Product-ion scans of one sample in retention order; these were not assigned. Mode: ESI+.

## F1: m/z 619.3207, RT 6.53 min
142.9388 <0.16>;
151.0355 <0.15>;
193.0463 <0.13>;
195.0609 <0.11>;
239.0867 <0.46>;
243.1228 <0.11>;
265.1007 <0.17>;
283.1107 <0.20>;
287.1482 <0.10>;
353.1575 <0.10>;
455.3326 <0.12>;
495.3281 <0.11>;
499.3601 <1.00>;
500.3636 <0.33>;
539.3513 <0.18>;
539.4150 <0.11>;
540.3610 <0.09>;
540.4400 <0.13>

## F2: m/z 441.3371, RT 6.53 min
166.0887 <0.11>;
177.1120 <0.14>;
221.1394 <0.09>;
239.1537 <0.10>;
257.2457 <0.10>;
315.1874 <0.09>;
340.2106 <0.18>;
348.7270 <0.13>;
352.1979 <0.13>;
421.3560 <0.15>;
432.8161 <1.00>;
433.3177 <0.23>;
433.8164 <0.15>;
435.2946 <0.37>;
435.7971 <0.15>;
438.3839 <0.30>;
439.3760 <0.09>;
439.8262 <0.09>

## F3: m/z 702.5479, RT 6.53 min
124.0836 <0.32>;
130.0807 <0.32>;
133.0836 <0.35>;
163.0755 <0.35>;
215.1388 <0.37>;
233.0671 <0.48>;
253.1405 <0.35>;
258.1599 <0.37>;
281.2649 <0.38>;
365.1339 <0.84>;
408.2401 <0.35>;
443.3163 <0.35>;
503.2965 <0.38>;
606.4333 <0.37>;
619.3151 <0.54>;
634.4209 <0.38>;
685.5005 <1.00>;
686.5156 <0.68>

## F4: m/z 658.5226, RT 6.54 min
133.0821 <0.10>;
177.1103 <0.10>;
243.1226 <0.06>;
311.2315 <0.05>;
365.1350 <0.21>;
459.2778 <0.06>;
509.4110 <0.05>;
517.3736 <0.06>;
543.3855 <0.07>;
561.3969 <0.55>;
562.4006 <0.31>;
563.4049 <0.06>;
577.3675 <0.05>;
598.4597 <0.05>;
641.4860 <0.29>;
642.4804 <0.12>;
643.4848 <0.07>;
658.5135 <1.00>

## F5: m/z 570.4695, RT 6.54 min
109.0683 <0.24>;
133.0864 <0.30>;
175.0985 <0.35>;
177.1124 <1.00>;
188.1039 <0.21>;
221.1370 <0.62>;
243.1529 <0.25>;
271.2665 <0.22>;
283.1786 <0.20>;
284.1765 <0.23>;
371.2273 <0.31>;
437.2674 <0.23>;
472.7958 <0.21>;
495.3923 <0.29>;
553.4301 <0.97>;
554.4321 <0.53>;
560.8654 <0.28>;
568.4335 <0.45>

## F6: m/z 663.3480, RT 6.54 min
142.9396 <0.10>;
195.0622 <0.13>;
239.0873 <0.19>;
243.1224 <0.09>;
265.1018 <0.17>;
287.1479 <0.10>;
319.2243 <0.09>;
455.3394 <0.08>;
499.3645 <0.08>;
543.3879 <1.00>;
544.3900 <0.42>;
546.3997 <0.07>;
560.3833 <0.10>;
561.4000 <0.11>;
562.3995 <0.08>;
563.4004 <0.13>;
642.4824 <0.08>;
660.5134 <0.10>

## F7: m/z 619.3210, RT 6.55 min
133.0877 <0.18>;
142.9392 <0.38>;
151.0340 <0.24>;
177.1129 <0.20>;
195.0570 <0.18>;
199.1185 <0.16>;
265.1011 <0.18>;
287.1483 <0.20>;
319.2223 <0.24>;
371.2250 <0.22>;
499.3570 <0.95>;
500.3636 <0.34>;
516.3604 <0.24>;
539.3512 <0.22>;
539.4127 <1.00>;
540.4153 <0.48>;
541.4214 <0.17>;
616.4859 <0.17>

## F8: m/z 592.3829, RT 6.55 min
105.0338 <0.05>;
133.0870 <0.08>;
221.1347 <0.09>;
257.2493 <0.06>;
301.2792 <0.05>;
305.1168 <0.05>;
322.8778 <0.06>;
327.2065 <0.06>;
495.3878 <0.34>;
496.3860 <0.22>;
497.3953 <0.05>;
512.4155 <1.00>;
513.4178 <0.35>;
514.4360 <0.08>;
517.3669 <0.19>;
589.4030 <0.07>;
590.3889 <0.06>;
590.4265 <0.06>

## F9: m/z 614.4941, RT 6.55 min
133.0880 <0.28>;
189.0419 <0.15>;
251.0894 <0.13>;
271.2669 <0.16>;
277.0970 <0.16>;
287.1889 <0.13>;
301.2750 <0.13>;
319.2229 <0.13>;
331.2144 <0.13>;
357.2283 <0.14>;
371.2327 <0.13>;
375.2372 <0.12>;
415.2569 <0.21>;
477.1502 <0.12>;
499.3627 <0.11>;
597.4569 <1.00>;
598.4589 <0.48>;
599.4595 <0.28>

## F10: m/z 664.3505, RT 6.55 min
142.9394 <0.16>;
195.0629 <0.05>;
221.0743 <0.05>;
239.0884 <0.25>;
240.0905 <0.09>;
265.1049 <0.13>;
283.1134 <0.09>;
287.1441 <0.09>;
319.2285 <0.06>;
363.2469 <0.12>;
499.3582 <0.06>;
543.3859 <1.00>;
544.3891 <0.57>;
545.3943 <0.15>;
559.3828 <0.10>;
564.3925 <0.05>;
583.3751 <0.09>;
583.4456 <0.07>

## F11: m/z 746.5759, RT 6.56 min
127.1496 <0.19>;
135.1124 <0.19>;
177.1142 <0.24>;
181.0999 <0.20>;
221.1337 <0.54>;
255.2325 <0.20>;
265.1615 <0.43>;
271.2582 <0.28>;
309.2025 <0.24>;
415.2353 <0.34>;
534.3403 <0.27>;
547.3455 <0.23>;
582.3636 <0.21>;
649.4502 <0.23>;
650.4516 <0.38>;
663.3281 <0.32>;
729.5370 <1.00>;
730.5361 <0.67>

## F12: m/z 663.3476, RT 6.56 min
195.0606 <0.06>;
239.0873 <0.29>;
243.1172 <0.09>;
257.2487 <0.07>;
265.1002 <0.10>;
287.1490 <0.09>;
301.2726 <0.06>;
309.1278 <0.08>;
499.3577 <0.13>;
543.3865 <1.00>;
544.3897 <0.26>;
545.3940 <0.07>;
561.3961 <0.06>;
562.4004 <0.13>;
563.4004 <0.13>;
583.4443 <0.16>;
584.4435 <0.08>;
659.5071 <0.08>

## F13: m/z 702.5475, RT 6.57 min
133.0861 <0.05>;
207.0549 <0.04>;
587.4183 <0.13>;
605.4237 <0.98>;
606.4276 <0.44>;
607.4254 <0.12>;
685.5124 <0.14>;
686.5112 <0.06>;
702.5392 <1.00>

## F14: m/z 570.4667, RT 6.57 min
127.0801 <0.05>;
133.0887 <0.10>;
177.1131 <0.07>;
181.0812 <0.06>;
199.1297 <0.06>;
221.1385 <0.09>;
232.1362 <0.06>;
265.1672 <0.08>;
289.1618 <0.05>;
327.2029 <0.12>;
371.2289 <0.07>;
397.2206 <0.07>;
537.3353 <0.07>;
551.4041 <0.05>;
553.4290 <0.61>;
554.4320 <0.18>;
555.4351 <0.05>;
570.4593 <1.00>

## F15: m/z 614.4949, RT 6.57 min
125.1288 <0.17>;
127.1496 <0.17>;
133.0874 <0.28>;
161.0442 <0.19>;
168.1010 <0.17>;
189.0446 <0.22>;
221.1356 <0.25>;
251.0855 <0.17>;
287.1757 <0.30>;
315.2920 <0.45>;
316.8651 <0.18>;
355.8564 <0.17>;
415.2521 <0.43>;
594.3958 <0.17>;
597.4544 <1.00>;
598.4588 <0.57>;
599.4756 <0.33>;
612.4113 <0.26>

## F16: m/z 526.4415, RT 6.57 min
133.0858 <0.23>;
141.1641 <0.07>;
161.0972 <0.08>;
177.1119 <0.15>;
222.1396 <0.07>;
265.1620 <0.09>;
271.2609 <0.09>;
309.1881 <0.08>;
315.2902 <0.13>;
321.2486 <0.08>;
327.2027 <0.31>;
328.2079 <0.09>;
415.2718 <0.07>;
507.3731 <0.11>;
509.4044 <1.00>;
510.4106 <0.32>;
511.4101 <0.07>;
524.4260 <0.08>

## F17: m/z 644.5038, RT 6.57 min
133.0853 <0.19>;
161.1165 <0.08>;
177.1120 <0.27>;
221.1398 <0.10>;
257.2474 <0.33>;
265.1617 <0.10>;
283.1767 <0.06>;
301.2727 <0.16>;
309.1902 <0.09>;
353.2222 <0.07>;
459.2786 <0.13>;
561.3961 <0.76>;
562.3956 <0.47>;
563.4008 <0.20>;
627.4671 <1.00>;
628.4721 <0.37>;
629.4774 <0.13>;
642.4921 <0.08>

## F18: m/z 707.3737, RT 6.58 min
133.0865 <0.02>;
142.9387 <0.02>;
239.0895 <0.02>;
309.1271 <0.03>;
365.1342 <0.04>;
499.3617 <0.02>;
544.3826 <0.02>;
587.4140 <0.28>;
588.4191 <0.07>;
589.4191 <0.02>;
605.4250 <0.03>;
606.4249 <0.06>;
607.4288 <0.04>;
627.4686 <0.03>;
628.4666 <0.02>;
704.5417 <0.03>;
705.5415 <0.02>;
707.3640 <1.00>

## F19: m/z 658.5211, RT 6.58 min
133.0877 <0.41>;
142.9389 <0.08>;
177.1101 <0.14>;
233.0675 <0.10>;
251.0785 <0.18>;
265.1668 <0.14>;
283.2590 <0.10>;
309.1834 <0.17>;
310.1907 <0.08>;
459.2831 <0.10>;
460.2774 <0.17>;
543.3914 <0.16>;
561.3980 <0.69>;
562.4035 <0.22>;
577.3695 <0.08>;
641.4824 <1.00>;
642.4808 <0.43>;
643.4872 <0.10>

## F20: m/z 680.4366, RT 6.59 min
133.0879 <0.07>;
365.1373 <0.13>;
583.4424 <0.09>;
584.4547 <0.05>;
600.4658 <1.00>;
601.4685 <0.37>;
602.4743 <0.11>;
605.4266 <0.16>;
680.4419 <0.04>

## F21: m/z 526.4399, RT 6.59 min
164.1013 <0.08>;
177.1140 <0.17>;
195.1158 <0.08>;
199.1250 <0.08>;
221.1406 <0.20>;
222.1352 <0.08>;
243.1504 <0.15>;
265.1638 <0.15>;
271.2602 <0.09>;
315.2904 <0.12>;
316.2887 <0.08>;
327.2036 <0.25>;
428.2617 <0.10>;
460.3082 <0.09>;
507.3895 <0.12>;
509.4040 <1.00>;
510.4070 <0.34>;
511.4051 <0.14>

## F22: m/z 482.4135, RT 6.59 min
112.0862 <0.06>;
117.0915 <0.10>;
133.0872 <0.27>;
141.1184 <0.08>;
166.0996 <0.07>;
177.1129 <0.21>;
195.1242 <0.10>;
199.1254 <0.07>;
221.1381 <0.15>;
227.2401 <0.10>;
271.2600 <0.07>;
283.1741 <0.53>;
340.2166 <0.07>;
359.3040 <0.06>;
384.2346 <0.11>;
465.3766 <1.00>;
466.3814 <0.19>;
482.4078 <0.41>

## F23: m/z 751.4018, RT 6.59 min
265.0984 <0.06>;
287.1468 <0.08>;
309.1265 <0.06>;
455.3300 <0.07>;
543.3898 <0.07>;
587.4175 <0.10>;
631.4382 <1.00>;
632.4446 <0.35>;
633.4465 <0.14>;
647.4265 <0.08>;
649.4520 <0.22>;
650.4537 <0.30>;
651.4530 <0.40>;
652.4627 <0.14>;
671.4914 <0.16>;
672.4933 <0.13>;
747.5637 <0.17>;
748.5744 <0.10>

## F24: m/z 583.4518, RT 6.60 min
97.1019 <0.12>;
109.1035 <0.13>;
117.0921 <0.21>;
127.1473 <0.13>;
133.0860 <0.63>;
161.1157 <0.13>;
169.1964 <0.21>;
177.1118 <1.00>;
213.2197 <0.22>;
221.1401 <0.25>;
257.2495 <0.40>;
265.1652 <0.31>;
266.1663 <0.19>;
301.2745 <0.32>;
302.2736 <0.13>;
415.2533 <0.31>;
495.3937 <0.13>;
581.2369 <0.27>

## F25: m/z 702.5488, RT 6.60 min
271.2666 <0.04>;
587.4112 <0.06>;
605.4224 <1.00>;
606.4261 <0.27>;
607.4290 <0.07>;
627.4683 <0.08>;
685.5095 <0.12>;
686.5170 <0.09>

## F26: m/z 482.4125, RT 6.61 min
117.0893 <0.11>;
133.0859 <0.09>;
155.1053 <0.07>;
177.1138 <0.25>;
221.1365 <0.16>;
268.2030 <0.06>;
269.2459 <0.06>;
271.2638 <0.20>;
283.1757 <0.34>;
284.1791 <0.13>;
315.2844 <0.06>;
362.2190 <0.06>;
384.7388 <0.12>;
424.3228 <0.06>;
435.2925 <0.06>;
465.3790 <1.00>;
466.3774 <0.15>;
482.4091 <0.20>

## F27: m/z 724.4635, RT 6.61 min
133.0886 <0.06>;
155.0434 <0.06>;
163.1171 <0.07>;
239.1493 <0.07>;
295.2347 <0.06>;
425.2284 <0.07>;
459.2891 <0.06>;
627.4664 <0.27>;
628.4874 <0.11>;
643.7894 <0.06>;
644.4922 <1.00>;
645.4097 <0.06>;
645.4951 <0.40>;
646.4984 <0.17>;
649.4503 <0.23>;
703.4085 <0.06>;
721.4794 <0.07>;
722.4335 <0.07>

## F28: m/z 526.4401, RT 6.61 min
133.0856 <0.17>;
135.1031 <0.04>;
177.1127 <0.21>;
221.1372 <0.09>;
258.2524 <0.05>;
271.2638 <0.07>;
272.2656 <0.05>;
315.2890 <0.08>;
327.2028 <0.29>;
328.2031 <0.04>;
329.2091 <0.04>;
377.3270 <0.05>;
436.7685 <0.05>;
509.4033 <1.00>;
510.4094 <0.23>;
511.4094 <0.11>

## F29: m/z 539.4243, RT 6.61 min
111.1173 <0.24>;
131.0734 <0.13>;
133.0859 <1.00>;
134.0902 <0.16>;
146.0912 <0.12>;
169.1952 <0.13>;
177.1109 <0.83>;
213.2229 <0.22>;
221.1387 <0.37>;
243.1573 <0.15>;
257.2476 <0.37>;
265.1614 <0.37>;
301.2752 <0.35>;
309.1956 <0.16>;
327.1982 <0.21>;
371.2265 <0.36>;
428.2676 <0.17>;
451.3614 <0.12>

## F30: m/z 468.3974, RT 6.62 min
133.0864 <0.34>;
177.1122 <0.16>;
195.1235 <0.04>;
221.1385 <0.13>;
257.2467 <0.11>;
265.1649 <0.06>;
283.1750 <0.21>;
284.1780 <0.06>;
301.2712 <0.12>;
362.2238 <0.07>;
362.7202 <0.06>;
451.3619 <1.00>;
452.3669 <0.25>;
453.3698 <0.04>;
468.3913 <0.20>

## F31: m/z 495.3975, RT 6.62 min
113.1349 <0.25>;
133.0859 <1.00>;
166.0902 <0.18>;
177.1128 <0.96>;
188.0997 <0.26>;
213.2196 <0.21>;
221.1369 <0.39>;
232.1263 <0.21>;
257.2469 <0.26>;
301.2190 <0.17>;
301.2722 <0.17>;
327.2013 <0.57>;
328.2066 <0.19>;
384.2373 <0.27>;
395.2288 <0.27>;
395.7286 <0.17>;
483.8339 <0.20>;
486.8302 <0.21>

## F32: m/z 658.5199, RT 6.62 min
103.0767 <0.08>;
133.0870 <0.19>;
139.0297 <0.07>;
177.1122 <0.09>;
183.2108 <0.17>;
221.1402 <0.16>;
265.1638 <0.10>;
271.2593 <0.18>;
295.8329 <0.08>;
309.1993 <0.09>;
451.1196 <0.07>;
459.2831 <0.41>;
460.2779 <0.10>;
483.2934 <0.07>;
617.9637 <0.09>;
641.4852 <1.00>;
642.4824 <0.21>;
643.4955 <0.09>

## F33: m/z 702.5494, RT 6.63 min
131.0689 <0.21>;
133.0860 <0.29>;
162.9293 <0.16>;
177.1089 <0.19>;
199.1241 <0.31>;
212.1386 <0.16>;
221.1372 <0.20>;
265.1620 <0.25>;
271.2726 <0.26>;
315.2898 <0.22>;
353.2131 <0.22>;
587.4136 <0.19>;
605.4224 <0.54>;
606.4262 <0.31>;
641.4697 <0.22>;
685.5134 <1.00>;
686.5069 <0.52>;
687.5107 <0.17>

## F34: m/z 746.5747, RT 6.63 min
133.0877 <0.10>;
161.1148 <0.05>;
175.0985 <0.05>;
211.0670 <0.05>;
221.1387 <0.08>;
239.1462 <0.05>;
255.2294 <0.06>;
265.1616 <0.07>;
518.2983 <0.05>;
561.7603 <0.05>;
631.4398 <0.06>;
649.4487 <1.00>;
650.4562 <0.32>;
651.4661 <0.10>;
671.4894 <0.06>;
729.5362 <0.29>;
730.5350 <0.22>;
731.5431 <0.07>

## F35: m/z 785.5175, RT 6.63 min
133.0864 <0.10>;
189.0486 <0.09>;
208.0737 <0.11>;
249.1706 <0.12>;
316.1895 <0.12>;
396.0168 <0.09>;
441.1631 <0.09>;
500.3826 <0.12>;
506.2524 <0.13>;
514.2598 <0.13>;
688.5177 <1.00>;
689.5294 <0.45>;
690.5205 <0.14>;
693.4728 <0.69>;
694.4707 <0.21>;
773.5716 <0.12>;
774.1961 <0.10>;
782.5297 <0.12>

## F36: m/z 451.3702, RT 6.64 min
127.1468 <0.13>;
133.0860 <1.00>;
155.0991 <0.10>;
166.0919 <0.20>;
169.1970 <0.24>;
177.1124 <0.66>;
178.1156 <0.15>;
188.1026 <0.19>;
210.1132 <0.12>;
213.2223 <0.18>;
221.1381 <0.32>;
239.1499 <0.13>;
257.2464 <0.33>;
283.1730 <0.48>;
351.6993 <0.13>;
352.1944 <0.12>;
363.3077 <0.15>;
402.2602 <0.12>

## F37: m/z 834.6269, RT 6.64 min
111.1153 <0.10>;
118.0941 <0.09>;
133.0863 <0.17>;
155.0831 <0.10>;
180.0741 <0.09>;
271.2549 <0.13>;
283.2615 <0.13>;
315.2881 <0.12>;
329.2430 <0.09>;
635.3884 <0.10>;
719.4955 <0.18>;
733.5197 <0.10>;
737.5029 <1.00>;
738.5070 <0.52>;
739.5057 <0.17>;
817.5859 <0.43>;
818.5893 <0.21>;
830.1140 <0.09>

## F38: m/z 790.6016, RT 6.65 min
111.1202 <0.11>;
117.0894 <0.19>;
133.0859 <0.44>;
177.1118 <0.33>;
194.9604 <0.12>;
225.1232 <0.12>;
265.1609 <0.20>;
311.2072 <0.11>;
315.2965 <0.12>;
463.3548 <0.13>;
591.3591 <0.23>;
593.3661 <0.14>;
623.4772 <0.13>;
693.4799 <0.51>;
694.4827 <0.39>;
773.5637 <1.00>;
774.5662 <0.25>;
775.5698 <0.15>

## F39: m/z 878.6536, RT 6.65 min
117.0980 <0.04>;
133.0822 <0.04>;
177.1143 <0.03>;
221.1337 <0.03>;
238.1421 <0.03>;
267.0811 <0.03>;
271.1710 <0.04>;
292.1311 <0.03>;
352.2131 <0.04>;
763.5219 <0.03>;
777.5818 <0.04>;
781.5268 <0.17>;
782.5244 <0.13>;
783.5483 <0.07>;
796.1569 <0.03>;
861.6111 <0.08>;
862.6240 <0.08>;
878.6420 <1.00>

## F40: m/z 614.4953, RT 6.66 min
133.0858 <0.47>;
161.1135 <0.12>;
173.1572 <0.12>;
177.1123 <0.24>;
183.2092 <0.12>;
221.1394 <0.17>;
265.1596 <0.11>;
271.2599 <0.21>;
309.1839 <0.21>;
309.2095 <0.21>;
315.2880 <0.13>;
337.1065 <0.13>;
338.1093 <0.10>;
359.3116 <0.11>;
415.2554 <0.30>;
597.4569 <1.00>;
598.4603 <0.64>;
599.4659 <0.27>

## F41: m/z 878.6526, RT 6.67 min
133.0856 <0.08>;
173.1363 <0.05>;
217.0971 <0.05>;
273.1947 <0.05>;
292.9709 <0.05>;
361.1568 <0.05>;
399.3263 <0.06>;
457.2891 <0.05>;
476.2954 <0.04>;
747.6428 <0.05>;
773.5549 <0.05>;
781.5249 <0.12>;
827.7211 <0.05>;
861.6126 <0.06>;
862.6257 <0.08>;
863.6362 <0.07>;
875.5417 <0.05>;
878.6453 <1.00>

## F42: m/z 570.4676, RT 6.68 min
133.0871 <0.18>;
134.0906 <0.06>;
177.1119 <0.18>;
178.1142 <0.04>;
183.2094 <0.06>;
221.1381 <0.09>;
265.1691 <0.09>;
271.2585 <0.07>;
283.1735 <0.08>;
309.1932 <0.05>;
315.2840 <0.11>;
327.2021 <0.07>;
371.2270 <0.34>;
372.2273 <0.07>;
377.3175 <0.04>;
553.4308 <1.00>;
554.4347 <0.35>;
555.4370 <0.06>

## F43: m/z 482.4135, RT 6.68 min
133.0858 <0.33>;
175.1053 <0.07>;
177.1125 <0.22>;
178.1168 <0.04>;
183.2071 <0.08>;
221.1396 <0.06>;
239.1464 <0.06>;
251.1926 <0.04>;
271.2628 <0.08>;
283.1758 <0.69>;
284.1755 <0.10>;
285.1821 <0.06>;
307.1796 <0.04>;
315.2946 <0.05>;
450.7692 <0.04>;
465.3770 <1.00>;
466.3824 <0.25>;
467.3800 <0.07>

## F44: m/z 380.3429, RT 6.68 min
125.1307 <0.06>;
131.0689 <0.13>;
133.0838 <0.12>;
134.0883 <0.07>;
151.0936 <0.09>;
163.0384 <0.06>;
169.1980 <0.12>;
177.1120 <0.17>;
195.1226 <0.52>;
196.1249 <0.17>;
213.2301 <0.09>;
222.1410 <0.07>;
257.2455 <0.19>;
339.8169 <0.08>;
363.3117 <1.00>;
364.3178 <0.16>;
366.7320 <0.07>;
377.7481 <0.07>

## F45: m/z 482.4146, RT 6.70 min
133.0864 <0.20>;
134.0859 <0.05>;
177.1103 <0.22>;
178.1132 <0.05>;
221.1386 <0.08>;
239.1455 <0.04>;
265.1712 <0.05>;
271.2629 <0.05>;
283.1748 <0.49>;
284.1750 <0.09>;
315.2933 <0.08>;
316.2889 <0.06>;
465.3791 <1.00>;
466.3830 <0.28>

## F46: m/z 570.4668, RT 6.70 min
133.0861 <0.29>;
177.1138 <0.25>;
178.1130 <0.07>;
183.2070 <0.09>;
221.1378 <0.13>;
239.1474 <0.09>;
255.2292 <0.10>;
265.1619 <0.09>;
271.2654 <0.11>;
283.1744 <0.13>;
309.1934 <0.17>;
315.2855 <0.16>;
327.1985 <0.20>;
371.2283 <0.65>;
372.2347 <0.13>;
553.4317 <1.00>;
554.4319 <0.33>;
555.4351 <0.17>

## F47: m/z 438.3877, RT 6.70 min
91.0766 <0.05>;
133.0879 <0.24>;
134.0905 <0.08>;
139.9972 <0.06>;
141.1286 <0.05>;
151.0948 <0.06>;
172.1234 <0.05>;
177.1113 <0.11>;
195.1199 <0.09>;
199.1273 <0.06>;
221.1403 <0.13>;
239.1480 <1.00>;
240.1515 <0.15>;
241.1557 <0.05>;
417.2430 <0.06>;
421.3532 <0.86>;
422.3553 <0.21>;
423.3618 <0.10>

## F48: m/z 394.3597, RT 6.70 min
127.1495 <0.07>;
133.0852 <0.27>;
134.0905 <0.07>;
151.1001 <0.10>;
161.0441 <0.06>;
177.1134 <0.10>;
178.9977 <0.06>;
183.2128 <0.07>;
184.2086 <0.06>;
195.1228 <1.00>;
196.1248 <0.08>;
197.1268 <0.09>;
239.1431 <0.06>;
367.0860 <0.06>;
375.3083 <0.08>;
377.3252 <0.95>;
378.3293 <0.23>;
394.3567 <0.06>

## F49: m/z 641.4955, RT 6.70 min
133.0855 <0.40>;
134.0899 <0.18>;
141.1651 <0.15>;
177.1076 <0.30>;
221.1387 <0.29>;
265.1621 <0.25>;
271.2643 <0.17>;
283.2624 <0.16>;
309.1890 <0.15>;
315.2884 <0.21>;
325.1991 <0.76>;
326.2013 <0.27>;
327.1980 <0.32>;
337.1056 <1.00>;
338.1116 <0.26>;
341.1730 <0.37>;
353.2185 <0.15>;
459.2785 <0.38>

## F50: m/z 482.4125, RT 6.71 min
111.1158 <0.07>;
133.0862 <0.33>;
134.0909 <0.08>;
141.1664 <0.05>;
177.1118 <0.17>;
188.1011 <0.07>;
195.1243 <0.06>;
221.1380 <0.07>;
239.1496 <0.06>;
271.2612 <0.06>;
283.1745 <1.00>;
284.1791 <0.09>;
285.1789 <0.07>;
315.2905 <0.08>;
465.3798 <0.86>;
466.3824 <0.26>;
467.3820 <0.08>;
482.4066 <0.29>

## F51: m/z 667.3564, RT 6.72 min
91.0539 <0.07>;
121.0396 <0.07>;
188.1011 <0.07>;
191.1124 <0.14>;
221.1169 <0.07>;
269.1420 <0.07>;
283.2654 <0.13>;
320.1790 <0.07>;
325.1982 <0.46>;
326.2017 <0.14>;
365.1352 <0.77>;
366.1367 <0.21>;
367.1532 <0.07>;
367.2086 <0.12>;
501.3168 <0.07>;
663.4636 <0.89>;
664.4626 <1.00>;
665.4677 <0.37>

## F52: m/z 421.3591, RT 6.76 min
89.0635 <0.10>;
117.0915 <0.11>;
133.0876 <0.45>;
134.0883 <0.11>;
135.0939 <0.10>;
140.1196 <0.09>;
141.1145 <0.11>;
177.1129 <0.49>;
195.1255 <0.24>;
196.1319 <0.12>;
239.1481 <1.00>;
240.1514 <0.24>;
241.1478 <0.10>;
279.0154 <0.09>;
289.1753 <0.10>;
322.1317 <0.09>;
377.3263 <0.09>;
378.3783 <0.11>

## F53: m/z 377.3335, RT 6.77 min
98.0549 <0.06>;
107.0698 <0.07>;
121.1031 <0.06>;
125.1311 <0.06>;
127.1525 <0.06>;
133.0876 <0.32>;
139.1072 <0.07>;
141.1653 <0.06>;
151.0943 <0.12>;
177.1138 <0.18>;
195.1231 <1.00>;
196.1242 <0.15>;
197.1261 <0.06>;
205.1560 <0.06>;
227.8609 <0.06>;
237.1459 <0.06>;
271.2364 <0.06>;
377.3287 <0.17>

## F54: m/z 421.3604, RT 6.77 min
133.0863 <0.62>;
139.0033 <0.09>;
139.9949 <0.09>;
141.1004 <0.09>;
166.0887 <0.11>;
177.1113 <0.14>;
178.1158 <0.11>;
183.2103 <0.18>;
188.1094 <0.08>;
195.1231 <0.12>;
212.9777 <0.09>;
213.0768 <0.12>;
239.1495 <1.00>;
240.1572 <0.27>;
271.2640 <0.16>;
359.3040 <0.08>;
361.2050 <0.08>;
365.1940 <0.12>

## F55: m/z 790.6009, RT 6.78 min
105.0338 <0.14>;
133.0383 <0.13>;
133.0888 <0.51>;
135.0270 <0.14>;
155.1301 <0.13>;
191.0494 <0.13>;
221.1396 <0.26>;
283.2661 <0.23>;
309.2391 <0.13>;
315.2863 <0.26>;
365.1348 <0.16>;
425.2095 <0.18>;
426.2296 <0.14>;
579.4361 <0.16>;
591.3581 <0.14>;
734.3781 <0.16>;
773.5598 <1.00>;
774.5764 <0.41>

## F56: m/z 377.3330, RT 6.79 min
107.0678 <0.06>;
127.1459 <0.07>;
133.0872 <0.32>;
134.0920 <0.08>;
151.0970 <0.09>;
177.1118 <0.16>;
195.1232 <1.00>;
196.1251 <0.10>;
207.0340 <0.05>;
281.2445 <0.05>;
375.2930 <0.09>;
377.3284 <0.20>

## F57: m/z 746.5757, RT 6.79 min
122.0677 <0.12>;
131.0667 <0.11>;
132.0746 <0.11>;
133.0880 <0.19>;
177.1110 <0.19>;
199.1578 <0.14>;
221.1400 <0.18>;
271.2661 <0.18>;
309.1977 <0.11>;
315.2867 <0.24>;
397.2427 <0.15>;
441.2718 <0.11>;
547.3300 <0.19>;
729.5350 <1.00>;
730.5429 <0.57>;
731.5447 <0.12>;
739.4840 <0.11>;
743.5244 <0.15>

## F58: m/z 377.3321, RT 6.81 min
107.0715 <0.12>;
109.1006 <0.07>;
115.1036 <0.07>;
127.1489 <0.12>;
133.0864 <0.31>;
142.0821 <0.08>;
151.0944 <0.24>;
177.1109 <0.18>;
178.1158 <0.07>;
183.2082 <0.07>;
195.1232 <1.00>;
196.1266 <0.16>;
227.2431 <0.07>;
281.2456 <0.34>;
282.2485 <0.10>;
308.1107 <0.07>;
315.1969 <0.09>;
377.3267 <0.23>

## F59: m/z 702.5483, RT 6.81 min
133.0864 <0.44>;
177.1129 <0.23>;
183.2145 <0.10>;
221.1413 <0.14>;
265.1648 <0.08>;
267.2076 <0.08>;
281.2458 <0.19>;
289.2023 <0.10>;
315.2872 <0.17>;
361.2021 <0.17>;
365.1319 <0.08>;
397.2387 <0.11>;
397.8786 <0.08>;
447.3693 <0.11>;
503.3062 <0.29>;
685.5081 <1.00>;
686.5110 <0.26>;
687.5180 <0.17>

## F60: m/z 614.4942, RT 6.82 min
133.0867 <0.17>;
161.1160 <0.04>;
177.1115 <0.15>;
183.2090 <0.10>;
221.1398 <0.11>;
227.2375 <0.06>;
265.1616 <0.05>;
283.2661 <0.05>;
309.1892 <0.05>;
315.2891 <0.16>;
353.2186 <0.04>;
371.2231 <0.07>;
415.2541 <0.27>;
509.4043 <0.05>;
597.4562 <1.00>;
598.4573 <0.39>;
599.4587 <0.08>

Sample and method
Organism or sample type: Homo sapiens
MS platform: maXis
Material: skin swab
Study: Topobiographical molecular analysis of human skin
